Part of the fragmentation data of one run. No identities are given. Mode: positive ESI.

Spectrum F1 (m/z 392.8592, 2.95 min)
m/z;intensità
70.0637;0.156
84.0785;0.204
110.0686;1.000
120.0776;0.139
129.0990;0.903
136.0721;0.200
155.0886;0.103
217.1285;0.127
226.1225;0.130
226.1494;0.267
240.1234;0.111
248.1446;0.093
266.1554;0.193
274.1466;0.096
310.1688;0.238
313.1798;0.105
341.1742;0.096
377.1852;0.212

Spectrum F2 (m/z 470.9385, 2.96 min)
m/z;intensità
86.0944;0.257
105.0631;0.117
115.0832;0.124
129.0991;0.520
169.1299;0.141
173.1245;1.000
174.1273;0.112
198.1194;0.213
201.1192;0.152
216.0932;0.250
216.1294;0.255
226.1136;0.352
257.1554;0.189
258.1395;0.286
275.1657;0.150
337.1799;0.146
372.2161;0.668
373.2191;0.151

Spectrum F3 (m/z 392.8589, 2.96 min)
m/z;intensità
70.0641;0.148
84.0788;0.222
110.0684;1.000
120.0774;0.130
129.0990;0.899
136.0724;0.201
155.0896;0.094
182.1070;0.095
217.1273;0.138
226.1237;0.114
226.1495;0.265
240.1238;0.102
248.1452;0.090
266.1548;0.188
274.1470;0.102
310.1689;0.247
341.1741;0.115
377.1854;0.222

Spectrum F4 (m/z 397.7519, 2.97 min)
m/z;intensità
70.0640;0.252
72.0791;0.188
86.0946;0.398
115.0837;0.335
129.0992;0.260
144.0982;0.286
161.1248;0.255
169.1297;0.635
185.1605;0.557
197.1244;0.223
198.1199;0.493
226.1130;0.749
271.1703;0.686
272.1554;0.860
289.1805;0.270
351.1937;0.276
386.2313;1.000
387.2343;0.173

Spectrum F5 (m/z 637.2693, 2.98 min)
m/z;intensità
70.0641;0.072
157.0932;0.208
166.0821;0.068
169.0924;0.070
171.0730;0.055
185.0879;0.347
189.0819;0.117
217.0766;0.450
218.0795;0.056
253.1122;0.315
254.1145;0.051
288.1125;0.173
312.1123;0.079
332.1539;0.060
350.1635;1.000
351.1665;0.240
421.1991;0.145
637.2665;0.055

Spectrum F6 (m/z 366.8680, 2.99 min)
m/z;intensità
70.0637;0.152
84.0787;0.345
125.0676;0.312
127.0834;0.246
129.0988;1.000
130.0621;0.183
130.0828;0.114
147.1088;0.183
159.0879;0.497
181.0930;0.135
208.1029;0.101
244.1600;0.345
256.1383;0.555
272.1694;0.202
284.1325;0.521
285.1352;0.096
354.2058;0.152
355.1906;0.232

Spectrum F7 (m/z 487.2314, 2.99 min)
m/z;intensità
119.0459;0.085
120.0777;0.054
129.0989;0.133
136.0721;1.000
137.0752;0.109
147.0406;0.102
165.0506;0.055
181.0928;0.137
182.0767;0.058
198.1189;0.051
226.1135;0.115
239.1444;0.062
240.1295;0.073
292.1222;0.131
293.1087;0.065
390.1568;0.124
404.2201;0.062
407.1830;0.125

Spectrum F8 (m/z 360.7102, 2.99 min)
m/z;intensità
70.0636;0.209
84.0787;0.180
86.0949;0.100
129.0989;1.000
136.0720;0.195
165.0508;0.087
181.1289;0.086
183.1439;0.061
210.1546;0.093
212.1329;0.064
230.1447;0.313
254.1424;0.111
256.1589;0.223
270.1770;0.087
279.1265;0.131
311.1995;0.128
325.2180;0.055
329.2105;0.318

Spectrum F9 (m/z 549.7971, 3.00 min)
m/z;intensità
84.0790;0.103
125.0670;0.091
127.0831;0.210
129.0986;1.000
130.1016;0.084
159.0876;0.105
175.0854;0.180
244.1595;0.303
256.1384;0.317
272.1695;0.094
284.1326;0.549
285.1349;0.107
354.2057;0.147
355.1904;0.220
397.2145;0.180
448.7619;0.083
525.2695;0.130
549.7957;0.080

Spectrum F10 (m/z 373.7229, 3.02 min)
m/z;intensità
70.0636;0.344
86.0943;0.520
129.0984;0.192
130.0843;0.213
136.0720;1.000
147.1089;0.418
158.0883;0.231
167.0772;0.825
175.1148;0.630
185.0874;0.426
185.1603;0.423
217.1283;0.284
233.1229;0.781
235.1383;0.428
244.1600;0.971
257.1541;0.294
261.1173;0.320
274.1811;0.235

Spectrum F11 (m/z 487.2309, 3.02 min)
m/z;intensità
119.0460;0.071
120.0771;0.099
129.0987;0.147
136.0721;1.000
137.0755;0.107
147.0402;0.109
165.0499;0.055
181.0923;0.146
182.0771;0.055
198.1185;0.058
226.1129;0.120
239.1448;0.063
240.1286;0.080
292.1229;0.129
293.1074;0.064
390.1570;0.117
404.2190;0.062
407.1831;0.109

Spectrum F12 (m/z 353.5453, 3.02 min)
m/z;intensità
84.0424;0.134
84.0782;0.606
86.0941;0.593
102.0528;0.183
120.0766;0.108
129.0986;1.000
130.0828;0.318
147.1090;0.325
173.1244;0.238
181.0566;0.150
199.0673;0.145
201.1184;0.248
217.0766;0.098
227.0614;0.087
241.0889;0.088
245.0706;0.172
260.1898;0.128
299.1170;0.092

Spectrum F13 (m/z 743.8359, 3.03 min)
m/z;intensità
86.0941;0.191
167.0770;0.155
183.1446;0.133
184.1035;0.236
203.0611;0.196
212.0978;0.946
213.1004;0.109
309.1478;0.095
316.1425;0.167
477.2192;0.105
480.7236;0.290
481.2253;0.159
586.2687;1.000
586.7701;0.663
587.2714;0.253
642.8093;0.083
693.2882;0.096
743.8356;0.119

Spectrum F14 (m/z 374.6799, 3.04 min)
m/z;intensità
70.0636;0.179
84.0424;0.147
86.0940;0.126
104.0499;0.132
120.0773;0.157
122.0562;0.114
129.0984;0.185
130.0828;0.198
140.0668;0.105
147.1092;0.434
167.0773;0.983
185.0877;0.529
217.1286;0.338
226.1497;0.154
233.0896;0.147
244.1598;1.000
245.1232;0.098
245.1623;0.125

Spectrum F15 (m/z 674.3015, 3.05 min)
m/z;intensità
171.0726;0.162
183.1445;0.781
200.0982;0.495
201.0822;0.485
211.1390;0.438
218.1082;0.717
219.0745;0.346
228.1656;0.117
242.1439;0.116
247.0687;0.359
331.1906;0.102
339.1944;0.647
340.1960;0.158
344.1194;0.452
411.2136;0.137
428.2407;1.000
429.2426;0.236
457.2001;0.116

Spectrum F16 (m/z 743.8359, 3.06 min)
m/z;intensità
86.0940;0.159
167.0766;0.148
183.1442;0.116
184.1037;0.236
203.0610;0.239
212.0977;1.000
213.1008;0.110
244.1591;0.107
309.1482;0.100
316.1420;0.151
477.2181;0.095
480.7247;0.257
481.2258;0.116
586.2686;0.889
586.7693;0.687
587.2686;0.229
693.2873;0.092
743.8322;0.106

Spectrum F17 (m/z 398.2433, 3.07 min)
m/z;intensità
70.0634;0.292
72.0790;0.171
86.0942;0.359
116.0675;0.180
129.0983;0.277
130.0825;0.182
136.0720;0.243
147.1096;0.243
169.1299;0.575
185.1609;0.431
197.1238;0.213
213.1183;1.000
241.1121;0.405
258.1389;0.259
272.1545;0.582
290.1641;0.384
387.2152;0.917
388.2194;0.197

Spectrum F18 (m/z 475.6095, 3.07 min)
m/z;intensità
86.0938;0.194
115.0838;0.102
129.0986;0.383
144.0983;0.128
161.1252;0.109
169.1291;0.170
173.1237;1.000
198.1182;0.234
201.1190;0.193
216.0926;0.226
216.1288;0.247
226.1135;0.343
271.1687;0.173
272.1549;0.236
289.1795;0.153
351.1943;0.143
386.2299;0.557
387.2274;0.109

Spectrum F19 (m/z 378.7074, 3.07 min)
m/z;intensità
84.0420;0.257
86.0936;0.178
120.0775;1.000
130.0458;0.507
136.0728;0.342
147.0739;0.206
157.0933;0.383
165.0507;0.122
169.0932;0.188
185.0873;0.752
238.1128;0.284
256.1230;0.401
268.1229;0.177
273.1494;0.233
287.1425;0.496
288.1478;0.122
297.1481;0.310
304.1681;0.259

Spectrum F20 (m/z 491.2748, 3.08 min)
m/z;intensità
70.0637;0.145
72.0793;0.064
84.0793;0.073
86.0945;0.119
129.0986;0.247
136.0735;0.107
169.0918;0.052
169.1295;0.091
182.0776;0.048
185.1605;0.178
197.1244;0.066
216.0913;0.046
230.1435;0.048
233.1220;0.077
261.1181;0.082
263.1314;0.119
279.1273;1.000
280.1299;0.213

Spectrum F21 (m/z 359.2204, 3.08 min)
m/z;intensità
86.0943;0.473
87.0535;0.057
98.0217;0.081
110.0199;0.065
113.1046;0.092
120.0772;0.075
129.0984;0.060
132.0980;0.176
138.0872;0.173
141.0988;0.524
155.1139;0.708
166.0831;0.165
171.1093;0.087
183.1080;0.461
200.1343;1.000
201.1371;0.056
283.1578;0.056
325.1675;0.082

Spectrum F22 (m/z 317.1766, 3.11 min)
m/z;intensità
70.0632;0.176
84.0440;0.187
86.0943;0.260
91.0512;0.059
101.0678;0.054
103.0510;0.048
115.0836;0.150
119.0453;0.103
120.0765;0.216
130.0447;0.231
136.0723;1.000
147.0704;0.072
157.1293;0.232
158.1328;0.060
183.1460;0.206
188.0675;0.056
249.1538;0.250
296.2262;0.075

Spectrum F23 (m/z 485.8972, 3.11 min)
m/z;intensità
70.0633;0.102
104.0500;0.193
136.0725;0.105
141.0623;0.056
147.0422;0.076
164.0699;0.538
166.0824;0.057
171.0717;0.055
183.1077;0.056
187.0671;0.061
199.1030;0.852
200.1060;0.080
201.1188;0.193
219.0735;0.053
227.0967;1.000
228.1003;0.079
263.1364;0.167
326.1629;0.161

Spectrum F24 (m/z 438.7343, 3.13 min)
m/z;intensità
84.0780;0.040
86.0938;0.057
119.0456;0.090
129.0984;0.166
129.1343;0.059
136.0710;0.114
147.0398;1.000
148.0447;0.123
204.0969;0.656
205.1003;0.097
221.1222;0.098
226.1110;0.067
256.1594;0.040
275.1688;0.309
276.1711;0.046
292.1943;0.537
293.1971;0.114
391.2224;0.061

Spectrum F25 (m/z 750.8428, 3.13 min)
m/z;intensità
86.0943;0.193
161.1247;0.086
167.0773;0.179
183.1437;0.180
184.1036;0.310
203.0605;0.231
212.0972;1.000
213.1007;0.103
316.1418;0.188
377.1985;0.086
487.7309;0.320
488.2327;0.183
491.2319;0.107
593.2761;0.929
593.7770;0.650
594.2786;0.220
707.3030;0.092
750.8411;0.108

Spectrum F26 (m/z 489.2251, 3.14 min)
m/z;intensità
70.0637;0.190
86.0948;0.162
116.0677;0.098
129.0978;0.194
136.0710;0.193
143.1140;0.209
164.0697;0.435
171.1094;0.096
183.1427;0.094
199.1024;1.000
200.1051;0.170
201.1184;0.267
226.0792;0.104
227.0961;0.902
228.0988;0.151
244.0860;0.156
263.1353;0.176
326.1626;0.231

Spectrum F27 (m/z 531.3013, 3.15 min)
m/z;intensità
70.0634;0.263
86.0940;0.238
115.0832;0.278
129.0985;0.300
169.1288;1.000
175.1141;0.303
185.1599;0.785
197.1234;0.321
198.1189;0.392
226.1125;0.868
233.1224;0.280
240.1281;0.219
354.2045;0.333
356.1837;0.210
383.1936;0.751
400.2200;0.731
425.2398;0.442
524.3046;0.273

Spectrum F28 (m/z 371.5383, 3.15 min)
m/z;intensità
70.0635;0.114
84.0782;0.365
125.0668;0.253
127.0828;0.254
129.0983;1.000
130.0621;0.156
144.0979;0.261
159.0871;0.486
161.1242;0.251
181.0910;0.138
208.1013;0.121
256.1375;0.491
257.1405;0.104
258.1752;0.481
272.1686;0.190
284.1317;0.535
368.2197;0.121
369.2046;0.236

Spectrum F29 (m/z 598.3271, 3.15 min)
m/z;intensità
141.0615;0.167
158.0879;0.841
175.1141;0.103
183.1441;0.345
186.0822;1.000
187.0850;0.095
199.1024;0.069
211.1385;0.201
226.1126;0.209
267.1382;0.078
268.1219;0.142
272.1276;0.081
285.1481;0.542
286.1509;0.083
312.1836;0.188
456.2567;0.217
456.7587;0.125
583.3043;0.100

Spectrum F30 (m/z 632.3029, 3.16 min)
m/z;intensità
86.0938;0.116
102.0523;0.124
110.0686;0.154
148.0561;0.109
203.0603;0.134
226.1113;0.186
228.0444;0.193
228.1278;0.125
245.0704;0.241
262.0962;0.373
266.1176;0.291
323.1386;0.223
331.1663;0.108
355.1514;0.221
395.6856;0.237
408.2243;0.243
436.2193;1.000
437.2213;0.240

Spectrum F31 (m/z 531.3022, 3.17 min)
m/z;intensità
70.0635;0.276
86.0940;0.266
115.0834;0.300
129.0986;0.305
169.1292;1.000
175.1144;0.334
185.1600;0.751
197.1237;0.292
198.1190;0.409
226.1129;0.966
233.1229;0.269
239.1443;0.212
243.1391;0.214
354.2050;0.306
383.1945;0.743
400.2205;0.678
425.2406;0.435
524.3055;0.238

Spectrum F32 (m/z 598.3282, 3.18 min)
m/z;intensità
141.0611;0.150
158.0881;0.776
159.0916;0.075
175.1137;0.089
183.1449;0.312
186.0825;1.000
187.0855;0.079
199.1015;0.073
211.1391;0.193
226.1116;0.207
268.1237;0.131
272.1275;0.064
285.1482;0.509
286.1515;0.092
312.1841;0.150
456.2574;0.185
456.7580;0.091
583.3063;0.086

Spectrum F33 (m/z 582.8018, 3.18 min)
m/z;intensità
130.0458;0.082
136.0716;0.379
147.0723;0.325
169.1297;0.077
181.0923;0.158
199.1752;0.123
227.0967;0.084
227.1702;0.076
244.1230;1.000
245.1257;0.151
292.1228;0.099
385.1628;0.097
411.1777;0.142
454.2178;0.109
482.2121;0.243
483.2149;0.076
553.2827;0.109
581.2784;0.195

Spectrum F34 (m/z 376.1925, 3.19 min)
m/z;intensità
70.0637;0.174
84.0420;0.521
84.0791;0.232
86.0939;0.508
101.0679;0.146
110.0682;1.000
120.0773;0.406
129.0617;0.119
129.0986;0.846
166.0578;0.124
176.1136;0.300
197.1235;0.465
209.0878;0.115
215.1337;0.139
226.1124;0.261
235.1134;0.139
244.1239;0.139
263.1314;0.578

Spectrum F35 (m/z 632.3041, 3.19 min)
m/z;intensità
86.0948;0.157
102.0519;0.136
110.0685;0.184
226.1143;0.243
228.0445;0.191
228.1286;0.466
245.0684;0.181
258.1748;0.206
262.0976;0.340
266.1180;0.268
323.1380;0.267
331.1657;0.151
355.1506;0.291
375.1880;0.213
395.6851;0.268
408.2270;0.229
436.2197;1.000
437.2231;0.226

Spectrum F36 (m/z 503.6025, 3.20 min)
m/z;intensità
70.0637;0.177
86.0942;0.095
129.0992;0.467
136.0724;0.783
141.0993;0.111
169.0931;0.192
175.1147;0.202
200.1347;0.108
233.1230;1.000
234.1265;0.173
240.1287;0.261
257.1548;0.172
261.1171;0.518
262.1207;0.086
299.1322;0.109
416.2514;0.160
424.1779;0.174
496.2786;0.100

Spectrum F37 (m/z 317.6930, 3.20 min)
m/z;intensità
84.0783;0.118
86.0949;0.305
120.0775;1.000
121.0824;0.140
129.0985;0.169
130.0616;0.231
130.0829;0.218
147.1097;0.227
172.0710;0.140
175.0823;0.302
183.1087;0.107
189.0972;0.132
200.0653;0.077
217.0934;0.172
234.1182;0.371
245.0872;0.121
260.1900;0.102
262.1143;0.054

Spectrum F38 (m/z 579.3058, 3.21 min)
m/z;intensità
136.0722;1.000
137.0748;0.114
169.1300;0.186
175.1145;0.101
181.0936;0.434
183.1446;0.087
197.1243;0.128
202.0802;0.057
211.1409;0.069
244.1238;0.060
264.1287;0.060
275.0963;0.092
292.1232;0.345
354.2052;0.080
411.2272;0.143
428.2521;0.207
541.3350;0.174
542.3361;0.059

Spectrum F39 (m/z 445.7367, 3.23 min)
m/z;intensità
86.0946;0.202
102.0525;0.143
132.0989;0.285
143.1148;1.000
171.0725;0.201
171.1095;0.622
173.1242;0.138
181.0567;0.222
199.0676;0.185
201.1194;0.143
203.0986;0.137
231.0933;0.139
233.1446;0.221
264.0929;0.135
282.1034;0.250
286.1710;0.152
300.1138;0.374
300.1480;0.145

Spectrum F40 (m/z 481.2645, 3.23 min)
m/z;intensità
86.0945;0.114
119.0471;0.078
120.0779;0.087
129.0994;0.303
130.0459;0.065
136.0725;1.000
137.0759;0.106
146.1146;0.144
147.0400;0.095
169.1298;0.185
181.0583;0.062
181.0932;0.206
197.1246;0.161
217.0793;0.079
240.1292;0.121
254.1445;0.082
268.1613;0.081
292.1244;0.084

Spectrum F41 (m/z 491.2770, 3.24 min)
m/z;intensità
70.0642;0.075
119.0464;0.010
136.0726;0.426
137.0760;0.042
183.1461;0.033
190.1179;0.011
229.1503;1.000
230.1532;0.148
231.1556;0.011
235.1389;0.159
236.1421;0.029
263.1331;0.019

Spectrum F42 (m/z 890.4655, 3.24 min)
m/z;intensità
171.1095;0.397
300.1136;0.267
300.1497;0.490
452.2052;0.590
470.2148;1.000
471.2196;0.261
488.2264;0.547
545.2826;0.656
551.2705;0.203
569.2823;0.935
570.2838;0.318
587.2911;0.553
640.3170;0.291
658.3280;0.516
659.3300;0.200
741.3622;0.264
759.3735;0.340
890.4658;0.722

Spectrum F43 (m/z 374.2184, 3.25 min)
m/z;intensità
70.0643;0.133
84.0432;0.128
84.0793;0.190
86.0947;0.124
115.0846;0.117
119.0472;0.169
120.0779;0.158
129.0996;1.000
132.0991;0.120
136.0733;0.984
197.1254;0.121
210.1563;0.185
226.1153;0.120
242.1462;0.114
254.1464;0.120
256.1614;0.199
292.1608;0.193
340.1814;0.194

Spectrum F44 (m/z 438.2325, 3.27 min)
m/z;intensità
110.0677;0.051
119.0477;0.084
120.0805;0.063
129.1001;0.086
136.0734;0.057
147.0416;1.000
148.0442;0.140
201.0533;0.161
204.0980;0.862
205.1006;0.116
221.1239;0.068
247.1031;0.061
256.0559;0.071
275.1717;0.183
292.1976;0.437
293.2008;0.065
323.0866;0.103
438.2300;0.081

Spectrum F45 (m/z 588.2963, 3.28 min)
m/z;intensità
70.0644;0.115
120.0789;0.079
166.0842;0.293
169.1316;0.940
170.1348;0.106
181.0950;0.183
197.1262;0.729
198.1293;0.091
199.1056;0.039
209.0898;0.241
263.1361;1.000
264.1395;0.187
298.1727;0.041
326.1675;0.596
327.1709;0.107
374.1672;0.108
392.1775;0.104
588.2958;0.228

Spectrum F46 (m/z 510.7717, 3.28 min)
m/z;intensità
86.0951;0.084
102.0535;0.100
110.0698;0.292
115.0850;0.103
132.0999;0.083
155.0906;0.202
201.1208;0.074
226.1163;0.210
249.0956;0.125
266.1216;0.453
299.1687;0.079
305.1321;0.132
323.1429;0.387
355.1579;0.133
408.2308;0.321
409.2325;0.075
436.2259;1.000
437.2286;0.249

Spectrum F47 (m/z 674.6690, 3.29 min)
m/z;intensità
84.0437;0.289
86.0950;0.384
110.0694;0.485
129.1005;0.459
132.0754;0.272
132.0999;0.673
197.1263;0.402
201.1035;0.573
229.0980;0.708
243.1307;1.000
342.1805;0.291
437.2102;0.567
502.2464;0.296
508.2457;0.454
511.2504;0.284
587.2965;0.303
625.2975;0.338
636.3040;0.393

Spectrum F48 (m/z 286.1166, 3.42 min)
m/z;intensità
107.0514;0.057
120.0817;0.062
123.0465;0.141
124.0520;0.075
135.0835;0.262
136.0821;0.050
141.0013;0.094
146.0728;0.056
149.0616;0.100
151.0589;0.108
155.0198;0.122
163.0782;0.789
164.0856;1.000
165.0898;0.195
179.0542;0.070
182.0308;0.056
197.0673;0.431
198.0705;0.062

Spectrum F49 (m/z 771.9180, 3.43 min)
m/z;intensità
157.1002;1.000
171.0797;0.365
173.0951;0.495
185.0956;0.813
189.1272;0.619
329.1910;0.347
411.1953;0.456
419.7286;0.496
483.7558;0.576
484.2605;0.430
524.2812;0.444
533.2912;0.610
533.7943;0.366
583.8199;0.800
584.3178;0.673
659.8488;0.427
704.3727;0.461
739.3708;0.394

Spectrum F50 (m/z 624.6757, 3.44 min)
m/z;intensità
86.0987;0.017
129.1050;0.015
132.1046;0.023
217.0874;0.031
217.1378;0.016
219.1377;0.027
226.1246;0.014
245.0825;0.035
393.9793;0.025
413.9861;0.018
415.9819;0.015
455.9999;0.019
476.0046;0.028
477.9997;0.043
540.0179;0.107
558.0296;0.041
622.0434;1.000
623.0459;0.157

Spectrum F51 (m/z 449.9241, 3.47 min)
m/z;intensità
70.0668;0.304
72.0825;0.178
84.0824;0.171
120.0830;1.000
129.1043;0.975
141.1051;0.174
143.1204;0.469
169.1013;0.152
171.1156;0.182
186.1271;0.478
199.1116;0.592
217.1376;0.938
218.1415;0.164
227.1068;0.944
245.1332;0.434
258.1505;0.291
276.1602;0.168
326.1768;0.316

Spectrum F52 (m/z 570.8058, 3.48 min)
m/z;intensità
110.0733;0.221
120.0832;0.110
136.0778;1.000
155.0845;0.210
217.1380;0.710
218.1408;0.123
235.1480;0.387
245.1341;0.254
263.1432;0.149
270.1239;0.565
317.6757;0.198
337.2284;0.196
365.2255;0.157
439.7379;0.099
474.2898;0.124
480.2656;0.129
502.2852;0.207
537.2872;0.155

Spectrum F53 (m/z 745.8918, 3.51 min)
m/z;intensità
86.0980;0.191
110.0723;0.197
226.1217;0.207
228.1369;0.202
229.1212;0.203
244.0957;0.359
246.1470;0.232
266.1266;0.345
323.1493;0.182
355.1658;0.263
395.6997;0.319
396.2030;0.176
408.2400;0.284
436.2352;1.000
437.2387;0.258
445.2347;0.171
623.3239;0.227
661.3500;0.222

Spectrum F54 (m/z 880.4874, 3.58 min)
m/z;intensità
110.0727;0.149
155.0945;0.127
175.1208;0.038
186.0884;0.043
249.1020;0.073
266.1289;0.286
267.1332;0.037
299.1749;0.054
305.1399;0.040
323.1499;0.117
408.2406;0.129
409.2429;0.033
436.2368;0.301
437.2405;0.068
871.4923;0.034
871.9766;0.047
872.4728;0.037
880.4863;1.000

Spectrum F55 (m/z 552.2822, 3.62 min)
m/z;intensità
84.0454;0.048
101.0720;0.050
136.0776;1.000
137.0804;0.082
141.0674;0.054
165.0561;0.130
182.0827;0.222
183.1516;0.279
211.1457;0.121
247.1117;0.090
268.1699;0.141
292.1335;0.100
293.1188;0.135
299.1429;0.540
300.1473;0.111
327.1402;0.301
351.2083;0.117
369.2229;0.079

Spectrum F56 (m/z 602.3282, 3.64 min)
m/z;intensità
70.0664;0.073
120.0827;0.065
169.1362;0.572
170.1390;0.064
180.1049;0.403
181.1022;0.141
197.1319;0.436
198.1350;0.055
199.1109;0.039
209.0952;0.122
277.1594;1.000
278.1626;0.183
326.1765;0.326
327.1798;0.065
388.1935;0.053
406.2051;0.070
423.2316;0.027
602.3288;0.146

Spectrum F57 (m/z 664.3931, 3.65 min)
m/z;intensità
70.0660;0.023
120.0823;0.087
136.0776;0.139
197.1320;0.018
199.1110;0.257
227.1061;0.411
228.1090;0.027
243.1377;0.152
244.1391;0.017
245.1178;0.018
261.1489;0.092
283.1486;0.146
284.1522;0.017
311.1436;0.057
340.1927;0.046
358.2035;1.000
359.2071;0.098
521.2688;0.045

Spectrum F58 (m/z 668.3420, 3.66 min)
m/z;intensità
70.0666;0.041
120.0830;0.113
136.0781;0.167
199.1116;0.298
200.1148;0.035
227.1070;0.466
228.1100;0.060
243.1388;0.190
244.1420;0.024
261.1491;0.092
283.1499;0.169
284.1532;0.036
311.1458;0.051
340.1939;0.052
358.2047;1.000
359.2075;0.209
360.2105;0.024
521.2714;0.043

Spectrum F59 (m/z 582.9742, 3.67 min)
m/z;intensità
70.0672;0.132
110.0736;0.399
129.1043;0.271
136.0783;0.180
166.0895;0.126
169.1376;0.292
197.1321;0.119
217.1379;0.108
226.1590;0.354
263.1438;1.000
264.1468;0.157
266.1661;0.183
326.1790;0.137
371.6943;0.124
377.1995;0.149
395.2118;0.169
474.2408;0.164
526.2527;0.133

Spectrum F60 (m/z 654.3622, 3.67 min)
m/z;intensità
70.0664;0.033
136.0781;0.307
137.0812;0.033
169.1372;0.012
183.1539;0.016
197.1310;0.022
229.1593;1.000
230.1183;0.012
230.1617;0.121
299.1451;0.595
300.1489;0.113
327.1406;0.315
328.1432;0.076
328.2306;0.066
329.2322;0.016
426.2122;0.031

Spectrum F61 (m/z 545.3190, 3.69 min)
m/z;intensità
70.0672;0.153
120.0833;0.261
143.1209;0.324
159.0947;0.148
171.1162;0.172
199.1122;0.269
204.1384;0.320
217.1382;1.000
218.1409;0.147
227.1076;0.757
245.1337;0.396
326.1785;0.528
338.6947;0.176
351.2105;0.450
445.2535;0.125
450.2816;0.200
460.7576;0.243
473.2484;0.156

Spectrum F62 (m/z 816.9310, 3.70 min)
m/z;intensità
166.0899;0.213
183.1532;0.353
200.1073;0.127
211.1486;0.266
233.1333;0.183
247.0805;0.203
339.2103;0.922
344.1351;0.441
347.1793;0.300
365.1900;0.438
410.2486;0.334
457.2209;0.179
575.3309;1.000
576.3333;0.194
585.2832;0.220
656.3212;0.390
731.8770;0.139
732.3788;0.147

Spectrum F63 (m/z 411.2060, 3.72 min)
m/z;intensità
70.0668;0.116
84.0463;0.096
101.0728;0.083
120.0831;1.000
121.0861;0.106
153.0686;0.106
155.0844;0.080
159.0623;0.109
166.0900;0.435
171.0803;0.678
183.1532;0.743
184.1568;0.090
211.1482;0.265
219.0847;0.504
228.1752;0.082
247.0797;0.129
339.2101;0.205
344.1353;0.102

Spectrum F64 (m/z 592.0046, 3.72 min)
m/z;intensità
102.0576;0.093
110.0731;0.191
155.0951;0.124
226.1240;0.181
228.1393;0.106
244.0979;0.182
266.1310;0.341
267.1485;0.087
305.1429;0.099
323.1533;0.292
331.1825;0.097
355.1688;0.147
358.1441;0.103
395.7047;0.089
408.2445;0.272
436.2400;1.000
437.2433;0.243
529.3578;0.180

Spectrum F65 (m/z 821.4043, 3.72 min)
m/z;intensità
166.0896;0.188
183.1532;0.402
200.1071;0.141
211.1489;0.351
228.1757;0.137
247.0798;0.237
339.2102;1.000
340.2132;0.191
344.1354;0.454
347.1796;0.271
365.1899;0.336
410.2489;0.331
457.2219;0.187
575.3311;0.858
576.3345;0.287
585.2825;0.208
656.3205;0.294
821.4045;0.141

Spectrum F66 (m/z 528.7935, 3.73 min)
m/z;intensità
86.0979;0.107
127.0891;0.155
132.1046;0.203
141.1056;0.204
155.0849;0.404
169.1008;0.147
173.1326;0.111
186.1274;0.635
214.1229;0.097
219.1380;0.302
229.1586;0.087
256.1331;0.153
284.1302;1.000
285.1334;0.130
369.2212;0.238
397.2171;0.375
468.2932;0.098
496.2868;0.126

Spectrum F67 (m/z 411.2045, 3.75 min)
m/z;intensità
86.0992;0.037
117.0357;0.056
120.0834;0.189
121.0845;0.053
145.0318;0.371
147.0468;0.429
148.0507;0.055
166.0865;0.073
171.0804;0.134
177.0582;1.000
178.0619;0.092
183.1529;0.132
184.1552;0.041
219.0837;0.086
235.1487;0.100
265.1614;0.084
288.2169;0.036
322.1949;0.048

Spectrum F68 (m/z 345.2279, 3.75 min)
m/z;intensità
70.0668;0.200
86.0974;0.045
110.0730;1.000
111.0728;0.042
116.0709;0.075
138.0662;0.096
166.0656;0.052
178.1368;0.482
183.1531;0.058
206.1315;0.062
207.1358;0.048
223.1595;0.829
224.1627;0.122
229.1567;0.169
234.1285;0.047
251.1556;0.407
252.1569;0.068
330.1972;0.078

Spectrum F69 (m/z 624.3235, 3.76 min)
m/z;intensità
120.0830;0.018
146.1200;0.076
169.1365;0.049
197.1322;0.032
216.1016;0.018
217.1386;0.021
233.1545;0.044
245.1335;0.022
326.1772;0.051
327.1779;0.019
328.1719;0.017
393.9788;0.017
475.2263;0.018
476.0032;0.022
477.9977;0.043
540.0159;0.105
558.0268;0.040
622.0401;1.000

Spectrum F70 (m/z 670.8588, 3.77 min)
m/z;intensità
110.0718;0.121
136.0762;0.230
173.1297;0.659
201.1249;1.000
202.1285;0.131
217.1357;0.250
235.1458;0.098
245.1307;0.142
270.1218;0.361
300.1945;0.510
337.2259;0.172
365.2214;0.113
480.2607;0.104
502.2813;0.157
521.2664;0.120
537.2835;0.104
634.3356;0.699
635.3384;0.237

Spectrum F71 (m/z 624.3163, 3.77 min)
m/z;intensità
120.0813;0.013
228.1353;0.016
284.1268;0.012
393.9716;0.018
413.9791;0.012
415.9756;0.012
455.9909;0.018
475.9981;0.022
477.9926;0.041
540.0097;0.101
541.0130;0.012
558.0210;0.036
622.0334;1.000

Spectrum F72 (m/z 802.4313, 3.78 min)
m/z;intensità
228.1362;0.271
244.0948;0.344
245.1882;0.209
266.1270;0.267
358.1388;0.253
395.6995;0.327
408.2381;0.257
436.2338;1.000
437.2369;0.231
445.2342;0.306
471.2244;0.210
623.3196;0.373
623.8209;0.262
680.3414;0.205
736.8835;0.476
737.3857;0.426
737.8857;0.208
790.3906;0.401

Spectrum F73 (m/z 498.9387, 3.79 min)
m/z;intensità
70.0653;0.081
120.0806;1.000
121.0837;0.100
129.1020;0.279
141.1018;0.136
169.0974;0.157
186.1240;0.159
199.1077;0.148
217.1337;0.277
219.1493;0.389
220.1526;0.061
227.1029;0.280
245.1287;0.119
247.1442;0.153
258.1452;0.085
326.1717;0.102
461.2721;0.099
467.2567;0.068

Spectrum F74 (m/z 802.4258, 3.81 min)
m/z;intensità
200.1392;0.234
228.1346;0.254
244.0929;0.367
266.1255;0.299
355.1619;0.207
358.1359;0.242
395.6959;0.311
408.2358;0.227
414.2365;0.957
436.2302;1.000
437.2344;0.232
445.2307;0.290
471.2213;0.193
623.3146;0.340
623.8160;0.221
736.8786;0.351
737.3793;0.339
790.3840;0.373

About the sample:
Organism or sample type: Mus musculus
MS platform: impact
Study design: Untargeted LC-MS/MS metabolomics of a large set of mouse-derived samples arranged in 96-well plates, with solvent blanks, 50% methanol controls and standard mix QCs.
Preparation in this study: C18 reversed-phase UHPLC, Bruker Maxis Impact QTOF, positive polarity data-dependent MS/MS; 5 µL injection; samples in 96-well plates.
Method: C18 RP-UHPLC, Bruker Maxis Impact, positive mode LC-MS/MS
